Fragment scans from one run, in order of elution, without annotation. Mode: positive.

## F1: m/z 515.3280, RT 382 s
[
add_peak(67.060, 200)
add_peak(89.060, 505)
add_peak(123.120, 242)
add_peak(218.991, 204)
add_peak(228.031, 233)
add_peak(228.044, 295)
add_peak(269.136, 354)
add_peak(280.267, 225)
add_peak(307.103, 270)
add_peak(307.119, 321)
add_peak(363.173, 999)
add_peak(364.174, 662)
add_peak(419.243, 286)
add_peak(472.371, 237)
add_peak(475.319, 514)
add_peak(477.219, 254)
add_peak(477.297, 225)
add_peak(500.393, 246)
]

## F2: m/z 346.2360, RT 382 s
[
add_peak(135.115, 231)
add_peak(137.130, 219)
add_peak(157.186, 239)
add_peak(165.127, 271)
add_peak(173.132, 187)
add_peak(196.906, 295)
add_peak(207.162, 191)
add_peak(209.125, 187)
add_peak(230.185, 259)
add_peak(251.043, 999)
add_peak(252.049, 379)
add_peak(258.176, 275)
add_peak(275.218, 183)
add_peak(307.109, 462)
add_peak(309.155, 191)
add_peak(309.259, 403)
add_peak(330.235, 207)
add_peak(332.313, 219)
]

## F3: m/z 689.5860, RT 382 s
[
add_peak(71.085, 61)
add_peak(87.043, 63)
add_peak(89.060, 356)
add_peak(133.088, 188)
add_peak(184.076, 279)
add_peak(185.079, 80)
add_peak(333.190, 80)
add_peak(333.245, 66)
add_peak(339.287, 70)
add_peak(351.254, 999)
add_peak(391.236, 142)
add_peak(407.237, 92)
add_peak(407.272, 490)
add_peak(408.294, 97)
add_peak(418.988, 52)
add_peak(488.257, 79)
add_peak(503.310, 86)
add_peak(637.233, 53)
]

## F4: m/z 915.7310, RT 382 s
[
add_peak(659.360, 999)
add_peak(660.364, 483)
add_peak(753.540, 207)
]

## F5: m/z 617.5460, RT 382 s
[
add_peak(135.080, 138)
add_peak(135.123, 137)
add_peak(145.026, 528)
add_peak(177.044, 145)
add_peak(177.056, 999)
add_peak(178.059, 218)
add_peak(261.220, 174)
add_peak(279.227, 166)
add_peak(311.257, 124)
add_peak(335.220, 267)
add_peak(337.144, 314)
add_peak(339.281, 151)
add_peak(525.477, 138)
add_peak(531.344, 124)
add_peak(599.502, 349)
add_peak(600.505, 229)
add_peak(601.419, 146)
add_peak(601.523, 112)
]

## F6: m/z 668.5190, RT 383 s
[
add_peak(87.044, 173)
add_peak(89.061, 999)
add_peak(133.085, 811)
add_peak(177.111, 189)
add_peak(283.254, 221)
add_peak(289.163, 311)
add_peak(333.190, 261)
add_peak(375.177, 255)
add_peak(375.195, 249)
add_peak(377.216, 103)
add_peak(419.222, 454)
add_peak(435.285, 98)
add_peak(557.369, 109)
add_peak(611.375, 126)
add_peak(639.358, 160)
add_peak(651.405, 186)
add_peak(668.512, 109)
]

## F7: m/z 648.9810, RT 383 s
[
add_peak(89.061, 160)
add_peak(133.084, 200)
add_peak(133.093, 153)
add_peak(184.073, 999)
add_peak(220.131, 186)
add_peak(221.136, 161)
add_peak(279.235, 258)
add_peak(337.236, 188)
add_peak(339.287, 266)
add_peak(353.236, 171)
add_peak(353.264, 150)
add_peak(353.287, 146)
add_peak(354.262, 152)
add_peak(377.208, 165)
add_peak(617.516, 311)
add_peak(631.518, 148)
add_peak(634.554, 148)
add_peak(647.431, 460)
]

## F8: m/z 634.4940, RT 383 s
[
add_peak(71.083, 95)
add_peak(85.104, 151)
add_peak(87.045, 98)
add_peak(89.061, 537)
add_peak(93.073, 125)
add_peak(121.064, 189)
add_peak(133.083, 142)
add_peak(133.094, 142)
add_peak(149.101, 175)
add_peak(165.094, 127)
add_peak(247.207, 767)
add_peak(248.209, 148)
add_peak(289.252, 142)
add_peak(291.234, 999)
add_peak(292.234, 171)
add_peak(321.248, 201)
add_peak(617.423, 364)
add_peak(618.434, 99)
]

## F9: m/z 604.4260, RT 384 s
[
add_peak(87.046, 152)
add_peak(121.066, 197)
add_peak(161.094, 81)
add_peak(165.095, 203)
add_peak(177.127, 885)
add_peak(178.135, 110)
add_peak(207.101, 126)
add_peak(207.113, 79)
add_peak(263.167, 287)
add_peak(277.210, 74)
add_peak(308.296, 999)
add_peak(309.301, 247)
add_peak(322.276, 119)
add_peak(326.309, 327)
add_peak(376.207, 87)
add_peak(565.374, 296)
add_peak(565.398, 87)
add_peak(566.386, 141)
]

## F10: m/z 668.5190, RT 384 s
[
add_peak(87.044, 247)
add_peak(89.061, 999)
add_peak(102.063, 167)
add_peak(133.088, 642)
add_peak(134.083, 175)
add_peak(175.097, 254)
add_peak(177.112, 212)
add_peak(289.160, 281)
add_peak(331.175, 165)
add_peak(333.189, 400)
add_peak(435.242, 149)
add_peak(436.247, 151)
add_peak(463.251, 172)
add_peak(584.396, 313)
add_peak(597.480, 179)
add_peak(646.360, 483)
add_peak(666.872, 196)
add_peak(668.524, 410)
]

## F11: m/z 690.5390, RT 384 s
[
add_peak(89.059, 62)
add_peak(102.064, 26)
add_peak(133.085, 41)
add_peak(171.118, 16)
add_peak(184.066, 18)
add_peak(184.080, 42)
add_peak(339.302, 30)
add_peak(351.251, 124)
add_peak(352.251, 36)
add_peak(359.292, 18)
add_peak(362.212, 16)
add_peak(403.188, 16)
add_peak(407.267, 43)
add_peak(407.286, 56)
add_peak(408.279, 19)
add_peak(408.299, 16)
add_peak(433.251, 21)
add_peak(690.530, 999)
]

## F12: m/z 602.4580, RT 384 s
[
add_peak(87.043, 223)
add_peak(89.058, 425)
add_peak(121.064, 299)
add_peak(133.086, 433)
add_peak(165.090, 344)
add_peak(177.111, 285)
add_peak(177.128, 930)
add_peak(178.135, 164)
add_peak(207.093, 202)
add_peak(263.166, 306)
add_peak(308.296, 999)
add_peak(309.295, 181)
add_peak(322.276, 301)
add_peak(325.150, 272)
add_peak(326.306, 261)
add_peak(340.281, 219)
add_peak(545.487, 196)
add_peak(602.462, 455)
]

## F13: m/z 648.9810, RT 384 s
[
add_peak(133.085, 409)
add_peak(177.112, 157)
add_peak(184.075, 999)
add_peak(220.132, 136)
add_peak(250.136, 172)
add_peak(333.188, 243)
add_peak(335.203, 144)
add_peak(336.230, 162)
add_peak(339.286, 332)
add_peak(350.232, 184)
add_peak(353.236, 174)
add_peak(353.300, 153)
add_peak(375.162, 167)
add_peak(375.204, 167)
add_peak(518.377, 140)
add_peak(551.385, 164)
add_peak(647.439, 228)
add_peak(647.471, 267)
]

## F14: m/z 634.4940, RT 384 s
[
add_peak(89.061, 704)
add_peak(93.069, 221)
add_peak(102.968, 266)
add_peak(133.083, 612)
add_peak(137.057, 227)
add_peak(220.129, 266)
add_peak(247.206, 525)
add_peak(291.232, 689)
add_peak(313.274, 214)
add_peak(321.235, 266)
add_peak(494.534, 202)
add_peak(579.382, 250)
add_peak(593.370, 259)
add_peak(615.443, 516)
add_peak(615.501, 207)
add_peak(617.414, 314)
add_peak(617.443, 235)
add_peak(618.420, 999)
]

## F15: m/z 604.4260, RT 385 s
[
add_peak(87.046, 183)
add_peak(89.059, 221)
add_peak(121.064, 141)
add_peak(133.087, 121)
add_peak(165.093, 311)
add_peak(177.113, 79)
add_peak(177.128, 477)
add_peak(178.130, 118)
add_peak(207.101, 89)
add_peak(263.163, 152)
add_peak(308.295, 999)
add_peak(309.297, 179)
add_peak(309.314, 78)
add_peak(322.272, 136)
add_peak(326.307, 208)
add_peak(375.203, 78)
add_peak(516.390, 87)
add_peak(565.381, 168)
]

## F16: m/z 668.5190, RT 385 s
[
add_peak(87.046, 309)
add_peak(89.061, 999)
add_peak(107.087, 195)
add_peak(133.080, 357)
add_peak(133.089, 554)
add_peak(177.111, 484)
add_peak(229.138, 199)
add_peak(245.226, 191)
add_peak(289.167, 386)
add_peak(333.188, 285)
add_peak(375.220, 284)
add_peak(389.054, 203)
add_peak(419.236, 252)
add_peak(567.480, 277)
add_peak(627.059, 252)
add_peak(636.379, 354)
add_peak(652.318, 290)
add_peak(658.553, 248)
]

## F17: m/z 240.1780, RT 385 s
[
add_peak(105.036, 394)
add_peak(117.073, 462)
add_peak(119.085, 462)
add_peak(131.087, 504)
add_peak(135.120, 495)
add_peak(145.059, 437)
add_peak(147.164, 512)
add_peak(159.120, 999)
add_peak(161.135, 853)
add_peak(167.087, 579)
add_peak(171.112, 828)
add_peak(173.130, 922)
add_peak(183.115, 806)
add_peak(197.130, 546)
add_peak(200.187, 428)
add_peak(201.041, 915)
add_peak(201.072, 411)
add_peak(201.131, 353)
]

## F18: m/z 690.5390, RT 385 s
[
add_peak(89.060, 69)
add_peak(117.098, 14)
add_peak(133.080, 23)
add_peak(133.089, 39)
add_peak(177.109, 41)
add_peak(184.074, 22)
add_peak(333.196, 29)
add_peak(347.165, 18)
add_peak(351.250, 121)
add_peak(352.226, 19)
add_peak(352.251, 48)
add_peak(392.250, 20)
add_peak(407.265, 47)
add_peak(407.284, 19)
add_peak(408.272, 18)
add_peak(617.425, 17)
add_peak(649.512, 16)
add_peak(690.534, 999)
]

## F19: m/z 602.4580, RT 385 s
[
add_peak(83.089, 70)
add_peak(87.046, 133)
add_peak(89.060, 360)
add_peak(93.064, 102)
add_peak(121.064, 101)
add_peak(133.085, 156)
add_peak(165.091, 181)
add_peak(177.113, 83)
add_peak(177.128, 294)
add_peak(207.100, 92)
add_peak(263.164, 142)
add_peak(308.294, 999)
add_peak(320.224, 131)
add_peak(322.274, 239)
add_peak(323.197, 95)
add_peak(326.305, 199)
add_peak(375.196, 67)
add_peak(377.218, 65)
]

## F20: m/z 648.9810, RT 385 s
[
add_peak(86.100, 119)
add_peak(89.062, 132)
add_peak(133.088, 240)
add_peak(184.073, 999)
add_peak(188.150, 116)
add_peak(197.119, 117)
add_peak(220.134, 154)
add_peak(277.219, 240)
add_peak(293.253, 132)
add_peak(300.236, 188)
add_peak(333.184, 117)
add_peak(339.289, 402)
add_peak(353.231, 200)
add_peak(353.298, 143)
add_peak(479.253, 150)
add_peak(505.324, 120)
add_peak(647.401, 211)
add_peak(647.447, 668)
]

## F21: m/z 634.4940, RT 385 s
[
add_peak(95.083, 387)
add_peak(107.085, 587)
add_peak(127.044, 364)
add_peak(133.092, 999)
add_peak(135.116, 517)
add_peak(223.123, 437)
add_peak(261.221, 358)
add_peak(291.236, 329)
add_peak(334.231, 511)
add_peak(337.265, 869)
add_peak(358.075, 463)
add_peak(377.267, 452)
add_peak(424.291, 340)
add_peak(490.367, 458)
add_peak(507.295, 364)
add_peak(601.429, 340)
add_peak(603.379, 610)
add_peak(618.397, 399)
]

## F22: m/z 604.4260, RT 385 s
[
add_peak(87.045, 207)
add_peak(89.061, 222)
add_peak(133.084, 206)
add_peak(165.093, 309)
add_peak(166.096, 128)
add_peak(177.128, 442)
add_peak(207.103, 234)
add_peak(219.144, 165)
add_peak(263.166, 152)
add_peak(308.296, 999)
add_peak(309.301, 311)
add_peak(322.271, 486)
add_peak(340.283, 110)
add_peak(509.328, 122)
add_peak(523.249, 121)
add_peak(565.375, 259)
add_peak(566.380, 182)
add_peak(604.425, 180)
]

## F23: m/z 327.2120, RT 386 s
[
add_peak(115.967, 291)
add_peak(187.114, 260)
add_peak(197.132, 281)
add_peak(204.852, 331)
add_peak(211.150, 284)
add_peak(215.888, 947)
add_peak(216.010, 308)
add_peak(216.886, 450)
add_peak(217.878, 304)
add_peak(217.889, 999)
add_peak(243.888, 834)
add_peak(244.887, 676)
add_peak(245.881, 886)
add_peak(246.882, 343)
add_peak(253.189, 257)
add_peak(253.204, 271)
add_peak(269.081, 328)
add_peak(271.211, 323)
]

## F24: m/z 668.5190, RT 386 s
[
add_peak(72.090, 147)
add_peak(87.045, 121)
add_peak(89.061, 762)
add_peak(102.065, 142)
add_peak(124.080, 182)
add_peak(133.087, 999)
add_peak(177.116, 309)
add_peak(310.276, 129)
add_peak(331.168, 227)
add_peak(375.202, 127)
add_peak(375.248, 152)
add_peak(470.355, 113)
add_peak(511.180, 238)
add_peak(541.469, 102)
add_peak(609.965, 249)
add_peak(651.397, 118)
]

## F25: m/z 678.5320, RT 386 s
[
add_peak(165.111, 229)
add_peak(184.075, 708)
add_peak(185.068, 177)
add_peak(194.114, 561)
add_peak(206.113, 344)
add_peak(220.131, 999)
add_peak(247.204, 175)
add_peak(248.209, 111)
add_peak(266.137, 471)
add_peak(291.230, 200)
add_peak(318.226, 190)
add_peak(318.245, 180)
add_peak(320.256, 167)
add_peak(332.222, 229)
add_peak(401.132, 129)
add_peak(427.369, 111)
add_peak(662.609, 150)
add_peak(678.532, 284)
]

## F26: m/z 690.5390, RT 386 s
[
add_peak(87.046, 19)
add_peak(89.055, 30)
add_peak(89.061, 36)
add_peak(117.093, 23)
add_peak(124.080, 21)
add_peak(133.087, 90)
add_peak(184.063, 21)
add_peak(333.188, 28)
add_peak(351.251, 109)
add_peak(352.256, 22)
add_peak(381.292, 20)
add_peak(407.258, 72)
add_peak(407.284, 70)
add_peak(408.278, 19)
add_peak(463.255, 25)
add_peak(481.262, 27)
add_peak(588.447, 20)
add_peak(690.536, 999)
]

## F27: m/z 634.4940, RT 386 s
[
add_peak(109.100, 833)
add_peak(121.066, 766)
add_peak(133.092, 884)
add_peak(136.081, 599)
add_peak(137.134, 999)
add_peak(201.176, 644)
add_peak(245.228, 500)
add_peak(291.228, 565)
add_peak(321.244, 813)
add_peak(324.231, 500)
add_peak(337.285, 718)
add_peak(376.263, 622)
add_peak(382.176, 622)
add_peak(435.269, 899)
add_peak(493.388, 611)
add_peak(553.209, 522)
add_peak(615.493, 843)
add_peak(618.456, 633)
]

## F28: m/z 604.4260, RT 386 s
[
add_peak(87.049, 185)
add_peak(89.059, 202)
add_peak(121.097, 137)
add_peak(133.086, 152)
add_peak(165.095, 177)
add_peak(177.051, 132)
add_peak(177.127, 620)
add_peak(263.159, 192)
add_peak(264.164, 213)
add_peak(289.162, 132)
add_peak(308.292, 990)
add_peak(309.302, 465)
add_peak(322.273, 503)
add_peak(323.273, 217)
add_peak(333.182, 146)
add_peak(349.236, 165)
add_peak(565.378, 999)
add_peak(566.373, 139)
]

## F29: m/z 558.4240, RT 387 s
[
add_peak(89.058, 108)
add_peak(107.083, 155)
add_peak(137.133, 179)
add_peak(262.254, 270)
add_peak(279.230, 189)
add_peak(280.148, 123)
add_peak(280.267, 105)
add_peak(319.262, 125)
add_peak(347.283, 116)
add_peak(361.318, 119)
add_peak(388.275, 108)
add_peak(519.261, 212)
add_peak(521.285, 198)
add_peak(521.314, 999)
add_peak(525.470, 105)
add_peak(541.317, 153)
add_peak(541.456, 172)
add_peak(544.387, 102)
]

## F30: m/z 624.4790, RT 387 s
[
add_peak(133.089, 546)
add_peak(146.098, 343)
add_peak(184.074, 428)
add_peak(297.112, 294)
add_peak(319.222, 999)
add_peak(319.354, 460)
add_peak(325.259, 305)
add_peak(327.282, 664)
add_peak(343.123, 375)
add_peak(344.259, 315)
add_peak(345.149, 638)
add_peak(346.155, 444)
add_peak(347.175, 504)
add_peak(395.235, 417)
add_peak(425.238, 466)
add_peak(536.952, 551)
add_peak(562.352, 584)
add_peak(609.415, 380)
]

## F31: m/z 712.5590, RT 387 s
[
add_peak(89.060, 391)
add_peak(177.110, 296)
add_peak(377.229, 291)
add_peak(406.073, 516)
add_peak(415.385, 241)
add_peak(495.939, 175)
add_peak(541.144, 383)
add_peak(573.489, 999)
add_peak(589.403, 167)
add_peak(632.441, 237)
add_peak(642.443, 346)
add_peak(650.400, 654)
add_peak(650.904, 319)
add_peak(670.350, 741)
add_peak(682.455, 175)
add_peak(695.428, 202)
add_peak(696.417, 175)
add_peak(702.541, 179)
]

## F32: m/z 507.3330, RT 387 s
[
add_peak(217.052, 26)
add_peak(306.171, 45)
add_peak(307.175, 17)
add_peak(319.272, 20)
add_peak(465.311, 62)
add_peak(465.340, 17)
add_peak(466.294, 26)
add_peak(466.336, 21)
add_peak(467.249, 14)
add_peak(467.309, 70)
add_peak(467.349, 28)
add_peak(469.284, 21)
add_peak(469.323, 20)
add_peak(489.314, 18)
add_peak(489.345, 15)
add_peak(490.357, 15)
add_peak(492.279, 15)
add_peak(507.331, 999)
]

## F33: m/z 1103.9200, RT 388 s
[
add_peak(188.998, 999)
]

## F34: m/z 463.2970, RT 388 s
[
add_peak(81.025, 18)
add_peak(187.092, 13)
add_peak(286.233, 12)
add_peak(308.109, 9)
add_peak(316.230, 12)
add_peak(359.127, 9)
add_peak(380.222, 10)
add_peak(385.164, 10)
add_peak(423.208, 11)
add_peak(423.323, 180)
add_peak(423.351, 10)
add_peak(424.316, 40)
add_peak(424.337, 24)
add_peak(425.144, 15)
add_peak(425.247, 11)
add_peak(425.316, 10)
add_peak(425.387, 12)
add_peak(463.304, 999)
]

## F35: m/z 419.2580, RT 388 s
[
add_peak(157.097, 532)
add_peak(161.128, 247)
add_peak(167.069, 258)
add_peak(251.043, 328)
add_peak(251.056, 227)
add_peak(257.190, 286)
add_peak(276.233, 262)
add_peak(281.227, 219)
add_peak(283.163, 215)
add_peak(306.075, 231)
add_peak(307.106, 999)
add_peak(307.122, 268)
add_peak(319.147, 205)
add_peak(334.111, 282)
add_peak(367.264, 239)
add_peak(377.156, 268)
add_peak(378.202, 205)
add_peak(379.219, 286)
]

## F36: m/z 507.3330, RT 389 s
[
add_peak(89.054, 13)
add_peak(133.097, 41)
add_peak(151.150, 13)
add_peak(195.072, 14)
add_peak(233.087, 33)
add_peak(283.203, 14)
add_peak(315.227, 14)
add_peak(321.259, 13)
add_peak(333.203, 12)
add_peak(387.103, 17)
add_peak(401.153, 16)
add_peak(424.152, 27)
add_peak(467.314, 40)
add_peak(468.318, 14)
add_peak(470.330, 15)
add_peak(470.407, 26)
add_peak(489.387, 14)
add_peak(507.328, 999)
]

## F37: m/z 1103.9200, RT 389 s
[
add_peak(261.035, 999)
add_peak(1066.474, 859)
]

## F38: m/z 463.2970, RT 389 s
[
add_peak(255.215, 19)
add_peak(261.149, 15)
add_peak(318.240, 16)
add_peak(342.227, 23)
add_peak(365.184, 17)
add_peak(365.198, 24)
add_peak(377.179, 18)
add_peak(379.221, 17)
add_peak(380.190, 14)
add_peak(390.223, 13)
add_peak(423.202, 16)
add_peak(423.322, 233)
add_peak(424.331, 79)
add_peak(425.214, 357)
add_peak(425.294, 16)
add_peak(425.337, 16)
add_peak(426.220, 90)
add_peak(463.304, 999)
]

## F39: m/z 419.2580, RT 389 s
[
add_peak(119.089, 503)
add_peak(121.101, 496)
add_peak(167.062, 999)
add_peak(171.119, 512)
add_peak(173.130, 411)
add_peak(219.132, 406)
add_peak(241.188, 680)
add_peak(251.180, 388)
add_peak(257.189, 441)
add_peak(274.143, 944)
add_peak(321.236, 388)
add_peak(323.200, 600)
add_peak(348.217, 530)
add_peak(363.190, 405)
add_peak(364.257, 424)
add_peak(366.157, 811)
add_peak(378.275, 380)
add_peak(401.363, 512)
]

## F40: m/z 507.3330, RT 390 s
[
add_peak(89.064, 56)
add_peak(187.117, 42)
add_peak(217.037, 45)
add_peak(220.144, 43)
add_peak(254.241, 42)
add_peak(268.168, 50)
add_peak(277.215, 50)
add_peak(281.252, 43)
add_peak(322.078, 67)
add_peak(324.144, 91)
add_peak(335.149, 51)
add_peak(352.360, 45)
add_peak(391.233, 48)
add_peak(432.313, 98)
add_peak(446.295, 46)
add_peak(465.329, 53)
add_peak(466.310, 41)
add_peak(507.326, 999)
]

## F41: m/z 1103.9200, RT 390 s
[
add_peak(1057.390, 999)
]

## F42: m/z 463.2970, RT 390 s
[
add_peak(88.018, 97)
add_peak(133.089, 48)
add_peak(159.122, 80)
add_peak(270.143, 60)
add_peak(319.224, 48)
add_peak(365.103, 52)
add_peak(365.199, 142)
add_peak(376.129, 45)
add_peak(397.127, 51)
add_peak(416.255, 47)
add_peak(418.326, 62)
add_peak(423.252, 51)
add_peak(423.320, 320)
add_peak(424.334, 174)
add_peak(425.213, 999)
add_peak(426.214, 162)
add_peak(430.355, 50)
add_peak(446.350, 57)
]

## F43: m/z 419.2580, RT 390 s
[
add_peak(69.035, 338)
add_peak(157.098, 290)
add_peak(160.130, 306)
add_peak(187.033, 999)
add_peak(210.136, 314)
add_peak(229.128, 298)
add_peak(251.050, 322)
add_peak(257.192, 644)
add_peak(303.212, 493)
add_peak(307.098, 990)
add_peak(308.115, 338)
add_peak(309.056, 371)
add_peak(325.160, 298)
add_peak(400.278, 322)
add_peak(401.004, 330)
add_peak(402.297, 390)
add_peak(403.340, 618)
add_peak(405.283, 711)
]

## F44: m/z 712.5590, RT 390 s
[
add_peak(89.058, 181)
add_peak(124.082, 89)
add_peak(131.072, 55)
add_peak(133.077, 86)
add_peak(133.089, 113)
add_peak(183.053, 54)
add_peak(261.221, 55)
add_peak(281.166, 999)
add_peak(281.211, 60)
add_peak(282.167, 177)
add_peak(283.159, 198)
add_peak(283.178, 56)
add_peak(325.194, 234)
add_peak(327.191, 71)
add_peak(418.194, 58)
add_peak(573.488, 122)
add_peak(574.490, 64)
add_peak(598.264, 130)
]

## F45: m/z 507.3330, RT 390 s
[
add_peak(95.084, 44)
add_peak(147.119, 66)
add_peak(191.099, 100)
add_peak(227.096, 43)
add_peak(232.079, 48)
add_peak(254.160, 38)
add_peak(293.217, 55)
add_peak(360.303, 51)
add_peak(393.207, 38)
add_peak(419.456, 41)
add_peak(424.153, 62)
add_peak(465.340, 69)
add_peak(467.304, 44)
add_peak(467.372, 48)
add_peak(469.278, 38)
add_peak(481.267, 40)
add_peak(491.200, 44)
add_peak(507.329, 999)
]

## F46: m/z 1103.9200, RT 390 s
[
add_peak(1103.727, 999)
add_peak(1103.820, 8)
add_peak(1103.960, 10)
]

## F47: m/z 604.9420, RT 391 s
[
add_peak(89.060, 538)
add_peak(133.088, 341)
add_peak(165.094, 222)
add_peak(177.128, 252)
add_peak(289.166, 187)
add_peak(293.214, 234)
add_peak(308.296, 470)
add_peak(321.231, 249)
add_peak(322.274, 999)
add_peak(323.275, 216)
add_peak(326.305, 200)
add_peak(333.187, 303)
add_peak(340.286, 185)
add_peak(420.225, 182)
add_peak(565.378, 232)
]

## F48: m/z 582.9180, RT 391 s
[
add_peak(89.061, 347)
add_peak(133.085, 239)
add_peak(287.149, 273)
add_peak(289.154, 273)
add_peak(301.214, 400)
add_peak(304.229, 233)
add_peak(304.259, 215)
add_peak(306.278, 999)
add_peak(333.195, 302)
add_peak(377.213, 409)
add_peak(550.475, 203)
add_peak(565.531, 290)
add_peak(566.491, 316)
add_peak(569.302, 222)
]

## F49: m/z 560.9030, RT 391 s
[
add_peak(89.060, 880)
add_peak(133.084, 999)
add_peak(177.114, 469)
add_peak(523.452, 459)
add_peak(559.343, 551)
]

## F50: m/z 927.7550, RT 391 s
[
add_peak(908.744, 999)
]

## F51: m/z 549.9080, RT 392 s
[
add_peak(89.059, 73)
add_peak(95.084, 133)
add_peak(133.090, 194)
add_peak(135.115, 129)
add_peak(177.115, 123)
add_peak(218.032, 54)
add_peak(333.194, 290)
add_peak(371.222, 54)
add_peak(447.283, 92)
add_peak(505.361, 59)
add_peak(507.273, 469)
add_peak(507.505, 84)
add_peak(508.275, 999)
add_peak(509.257, 51)
add_peak(509.279, 159)
add_peak(518.240, 102)
add_peak(533.330, 45)
add_peak(534.979, 58)
]

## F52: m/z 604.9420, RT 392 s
[
add_peak(89.061, 87)
add_peak(133.089, 95)
add_peak(165.085, 63)
add_peak(177.129, 133)
add_peak(193.159, 51)
add_peak(219.137, 82)
add_peak(263.165, 53)
add_peak(281.165, 136)
add_peak(308.290, 211)
add_peak(309.298, 70)
add_peak(322.274, 999)
add_peak(323.275, 284)
add_peak(326.307, 80)
add_peak(377.210, 52)
add_peak(481.244, 58)
add_peak(565.372, 78)
add_peak(603.391, 61)
]

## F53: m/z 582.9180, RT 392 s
[
add_peak(89.061, 249)
add_peak(133.088, 288)
add_peak(134.093, 118)
add_peak(289.166, 134)
add_peak(301.215, 170)
add_peak(303.236, 158)
add_peak(304.263, 428)
add_peak(306.279, 999)
add_peak(307.278, 124)
add_peak(308.291, 117)
add_peak(324.295, 207)
add_peak(333.189, 176)
add_peak(384.355, 122)
add_peak(564.535, 353)
add_peak(565.542, 251)
add_peak(566.485, 120)
add_peak(566.509, 138)
add_peak(569.312, 174)
]

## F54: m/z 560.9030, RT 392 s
[
add_peak(89.059, 999)
add_peak(133.090, 765)
add_peak(333.183, 652)
add_peak(377.209, 678)
add_peak(413.286, 562)
]

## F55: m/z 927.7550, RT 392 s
[
add_peak(793.509, 999)
]

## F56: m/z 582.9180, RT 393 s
[
add_peak(89.062, 220)
add_peak(133.089, 207)
add_peak(148.027, 116)
add_peak(177.116, 141)
add_peak(282.278, 115)
add_peak(283.165, 324)
add_peak(289.160, 117)
add_peak(300.289, 122)
add_peak(301.218, 140)
add_peak(304.264, 239)
add_peak(306.281, 999)
add_peak(307.284, 131)
add_peak(308.263, 106)
add_peak(322.275, 143)
add_peak(324.287, 266)
add_peak(377.210, 105)
add_peak(564.532, 605)
add_peak(565.541, 129)
]

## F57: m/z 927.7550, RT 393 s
[
add_peak(927.622, 999)
]

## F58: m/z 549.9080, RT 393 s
[
add_peak(67.055, 452)
add_peak(83.084, 431)
add_peak(87.048, 999)
add_peak(95.088, 492)
add_peak(97.097, 368)
add_peak(109.105, 378)
add_peak(140.028, 578)
add_peak(180.176, 389)
add_peak(198.245, 820)
add_peak(302.237, 368)
add_peak(450.276, 631)
add_peak(503.300, 378)
add_peak(509.286, 399)
add_peak(509.371, 368)
add_peak(511.327, 473)
add_peak(531.304, 526)
add_peak(533.368, 431)
add_peak(535.393, 378)
]

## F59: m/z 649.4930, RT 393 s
[
add_peak(105.071, 752)
add_peak(119.082, 648)
add_peak(121.102, 274)
add_peak(184.071, 999)
add_peak(219.135, 240)
add_peak(250.138, 264)
add_peak(255.163, 384)
add_peak(261.217, 872)
add_peak(280.239, 420)
add_peak(309.124, 288)
add_peak(339.280, 496)
add_peak(339.297, 313)
add_peak(353.309, 232)
add_peak(493.387, 244)
add_peak(520.307, 240)
add_peak(551.324, 270)
add_peak(617.515, 396)
add_peak(631.388, 292)
]

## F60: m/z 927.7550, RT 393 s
[
add_peak(211.028, 999)
add_peak(868.565, 816)
]

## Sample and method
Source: Lecanicillium psalliotae
Acquired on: Xevo TQ MS
Medium: white rice
Strain: H35
Data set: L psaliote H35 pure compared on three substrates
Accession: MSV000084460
